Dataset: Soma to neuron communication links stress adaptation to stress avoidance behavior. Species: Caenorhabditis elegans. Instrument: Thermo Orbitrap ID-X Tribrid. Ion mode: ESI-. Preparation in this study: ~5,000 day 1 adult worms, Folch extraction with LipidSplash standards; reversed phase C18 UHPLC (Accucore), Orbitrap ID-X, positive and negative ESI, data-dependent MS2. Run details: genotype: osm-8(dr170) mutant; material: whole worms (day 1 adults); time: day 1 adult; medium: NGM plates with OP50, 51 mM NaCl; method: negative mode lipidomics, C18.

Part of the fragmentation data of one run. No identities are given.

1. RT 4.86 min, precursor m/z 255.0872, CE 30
above 30% of base peak | 255.2330
below 10% | 255.1623 255.2879 255.3035

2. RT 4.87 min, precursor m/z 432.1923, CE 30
above 30% of base peak | 59.0138 255.2328 400.1235 401.1244
10-30% | 61.9885 432.1952
below 10% | 161.8944 244.9782 296.9684 388.2067

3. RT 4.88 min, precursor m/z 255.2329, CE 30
above 30% of base peak | 255.2329
below 10% | 255.1634 255.3037

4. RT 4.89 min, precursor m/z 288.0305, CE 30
above 30% of base peak | 59.0138
10-30% | 203.9727 227.9723
below 10% | 120.0295 182.0788 185.9631 228.0136 228.9816

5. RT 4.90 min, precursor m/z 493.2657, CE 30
above 30% of base peak | 57.0345 59.0140 61.9881 145.8479 192.8644

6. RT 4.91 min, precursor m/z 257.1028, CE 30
above 30% of base peak | 153.0923 257.1035

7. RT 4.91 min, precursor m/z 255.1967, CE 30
above 30% of base peak | 255.2329
below 10% | 255.1630

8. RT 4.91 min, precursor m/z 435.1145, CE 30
above 30% of base peak | 255.2329 403.1255
10-30% | 59.0138 61.9883
below 10% | 164.8968 379.2906

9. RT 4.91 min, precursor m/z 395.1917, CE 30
above 30% of base peak | 57.0347

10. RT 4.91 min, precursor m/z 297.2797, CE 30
above 30% of base peak | 297.2814
10-30% | 215.0930

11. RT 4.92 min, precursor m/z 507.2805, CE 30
above 30% of base peak | 59.0138 61.9883 468.4433 497.6646

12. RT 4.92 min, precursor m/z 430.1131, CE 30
above 30% of base peak | 59.0139 255.2321 400.1232
10-30% | 102.8759 118.1200 200.0613 256.2354 260.3286 293.2737 401.1254

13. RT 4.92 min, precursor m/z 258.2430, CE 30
above 30% of base peak | 59.0138 87.0087 258.2422
10-30% | 74.8780 99.0445 187.2311

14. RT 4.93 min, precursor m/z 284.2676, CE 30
above 30% of base peak | 284.2677
below 10% | 54.9420 59.0141 257.2462

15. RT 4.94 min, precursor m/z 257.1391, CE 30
above 30% of base peak | 257.1389
10-30% | 57.0341 59.0136 87.0085 97.0653 153.0922 195.1046 195.2242 197.0816 213.1487

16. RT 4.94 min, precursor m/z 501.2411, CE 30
above 30% of base peak | 59.0139 60.0120 79.9495 94.9849 112.0446 141.0171 255.2335

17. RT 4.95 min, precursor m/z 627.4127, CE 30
above 30% of base peak | 84.2113 98.4155 136.9004 144.6651 183.2752 255.2348 436.3321

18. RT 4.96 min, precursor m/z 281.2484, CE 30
above 30% of base peak | 281.2487
below 10% | 281.1683 281.1836 281.3121 281.3302

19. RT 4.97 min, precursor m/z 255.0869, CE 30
above 30% of base peak | 255.2328
below 10% | 255.1628 255.2044

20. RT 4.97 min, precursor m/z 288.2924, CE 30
above 30% of base peak | 59.0138 288.2928
10-30% | 203.9728 227.9733
below 10% | 185.9636 228.9792

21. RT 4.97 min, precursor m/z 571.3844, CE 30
above 30% of base peak | 61.9883 61.9962 66.0893 118.0490 153.0550 252.7776 362.7668

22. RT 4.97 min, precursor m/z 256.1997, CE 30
above 30% of base peak | 87.0088 160.8691

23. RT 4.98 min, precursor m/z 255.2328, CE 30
above 30% of base peak | 255.2329
below 10% | 255.2036 255.3038

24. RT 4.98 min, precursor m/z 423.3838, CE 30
above 30% of base peak | 423.3846
below 10% | 59.0138 61.9882 111.1265 123.1453

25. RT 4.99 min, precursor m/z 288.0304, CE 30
above 30% of base peak | 59.0138
10-30% | 203.9729 227.9734
below 10% | 70.8830 185.9628 250.9501 267.8927

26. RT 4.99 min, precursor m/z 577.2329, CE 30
above 30% of base peak | 493.1389 561.2038 577.2309
10-30% | 92.2970 103.5551 108.2876

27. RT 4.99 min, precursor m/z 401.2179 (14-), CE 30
above 30% of base peak | 398.9832 416.3073 520.2330 547.5508 703.0327 726.0439 993.1178 1000.7382 1355.6869 1424.4050 1458.0670 1610.0974 1912.6067 2261.6226 2473.3494 2817.6099 2821.5339 3435.8171 4944.2925 5152.6299 5319.4385 5476.1841

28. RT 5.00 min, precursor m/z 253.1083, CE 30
above 30% of base peak | 209.1541
10-30% | 171.1021

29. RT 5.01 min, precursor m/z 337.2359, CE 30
above 30% of base peak | 255.2330
10-30% | 59.0140 255.1993 337.2354
below 10% | 245.1725 312.2473

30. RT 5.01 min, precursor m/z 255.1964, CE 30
above 30% of base peak | 255.2328
below 10% | 255.1627 255.2026 255.3039

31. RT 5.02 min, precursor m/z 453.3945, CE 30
above 30% of base peak | 453.3991
10-30% | 61.9884 435.3790
below 10% | 70.0816

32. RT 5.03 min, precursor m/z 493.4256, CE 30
above 30% of base peak | 59.0136 61.9884 493.4285
10-30% | 59.0899 73.1025 97.0652

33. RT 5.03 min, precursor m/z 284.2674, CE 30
above 30% of base peak | 284.2672
below 10% | 54.2809 59.0140 70.3265 71.1313 121.0302 183.5880

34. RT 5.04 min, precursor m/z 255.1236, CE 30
above 30% of base peak | 255.2328
below 10% | 255.2014

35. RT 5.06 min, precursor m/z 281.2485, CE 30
above 30% of base peak | 281.2487
below 10% | 281.3307

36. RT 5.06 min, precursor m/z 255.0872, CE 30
above 30% of base peak | 255.2329
below 10% | 255.1628 255.2018 255.2869 255.3037

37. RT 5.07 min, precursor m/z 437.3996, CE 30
above 30% of base peak | 61.9887 106.8711 357.2084

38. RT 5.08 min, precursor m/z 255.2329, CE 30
above 30% of base peak | 255.2329
below 10% | 255.1619 255.2009 255.2876 255.3031

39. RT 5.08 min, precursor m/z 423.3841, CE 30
above 30% of base peak | 423.3849
below 10% | 53.5869 131.6947 156.7274 171.2298

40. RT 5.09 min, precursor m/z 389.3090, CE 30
above 30% of base peak | 59.0138
below 10% | 52.1727 68.8119 69.1392 74.6632 91.8494 120.7018 145.1886 205.4202 269.1063 273.5163 300.6048

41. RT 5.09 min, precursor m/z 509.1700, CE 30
above 30% of base peak | 311.2952 312.2975 493.1430
10-30% | 196.0376 312.2568
below 10% | 61.9884 236.9848 425.0749

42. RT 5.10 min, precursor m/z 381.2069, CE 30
above 30% of base peak | 381.2076
10-30% | 65.9815 217.0031 233.2857 313.3692
below 10% | 88.0700 137.1740 188.1480

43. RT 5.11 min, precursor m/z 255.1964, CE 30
above 30% of base peak | 255.2003
10-30% | 173.0457

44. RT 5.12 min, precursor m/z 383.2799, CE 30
above 30% of base peak | 55.9517 59.0137 88.0936 192.9767 383.2836

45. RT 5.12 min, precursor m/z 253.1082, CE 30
above 30% of base peak | 209.1559
10-30% | 61.8182 62.5886 93.1415 113.2232

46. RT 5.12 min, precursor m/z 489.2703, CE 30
above 30% of base peak | 59.0139 86.9865 132.1642 224.9520 283.2654

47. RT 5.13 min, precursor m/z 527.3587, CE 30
above 30% of base peak | 59.0139 61.9883 198.9505 216.2107 333.2946 337.9995

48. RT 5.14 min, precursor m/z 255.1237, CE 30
above 30% of base peak | 255.2328
below 10% | 255.1629 255.1999

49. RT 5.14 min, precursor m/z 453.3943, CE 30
above 30% of base peak | 61.9885 453.3981
10-30% | 57.0344 77.9494 360.9144

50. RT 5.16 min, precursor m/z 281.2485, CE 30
above 30% of base peak | 281.2487
below 10% | 281.1695 281.1841 281.3118 281.3303

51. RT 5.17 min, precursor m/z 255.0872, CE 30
above 30% of base peak | 255.2327
below 10% | 255.1627 255.1998

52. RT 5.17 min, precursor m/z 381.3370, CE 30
above 30% of base peak | 217.0045 381.3414
10-30% | 171.8311 193.8171 268.1133

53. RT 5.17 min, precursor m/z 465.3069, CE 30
above 30% of base peak | 59.0138 61.9884
10-30% | 89.9646 97.0655

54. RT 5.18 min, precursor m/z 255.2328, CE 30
above 30% of base peak | 255.2328
below 10% | 255.1616 255.1999 255.2869 255.3035

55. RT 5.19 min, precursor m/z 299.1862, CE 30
above 30% of base peak | 59.0140 87.0085 217.0037 299.1888
10-30% | 216.9808

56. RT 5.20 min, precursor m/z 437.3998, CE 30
above 30% of base peak | 61.9882 211.9861 325.7938 437.3974
10-30% | 82.1034 113.8925

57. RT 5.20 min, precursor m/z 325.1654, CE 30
above 30% of base peak | 59.0139

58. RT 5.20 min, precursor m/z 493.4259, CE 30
above 30% of base peak | 59.0140 61.9884 97.0660 493.4292
10-30% | 428.0594

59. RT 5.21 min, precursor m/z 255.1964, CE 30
above 30% of base peak | 255.2326
below 10% | 255.1231 255.1628 255.1995

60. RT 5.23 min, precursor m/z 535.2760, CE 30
above 30% of base peak | 59.0135 77.8970 256.4601 275.6381 306.6840
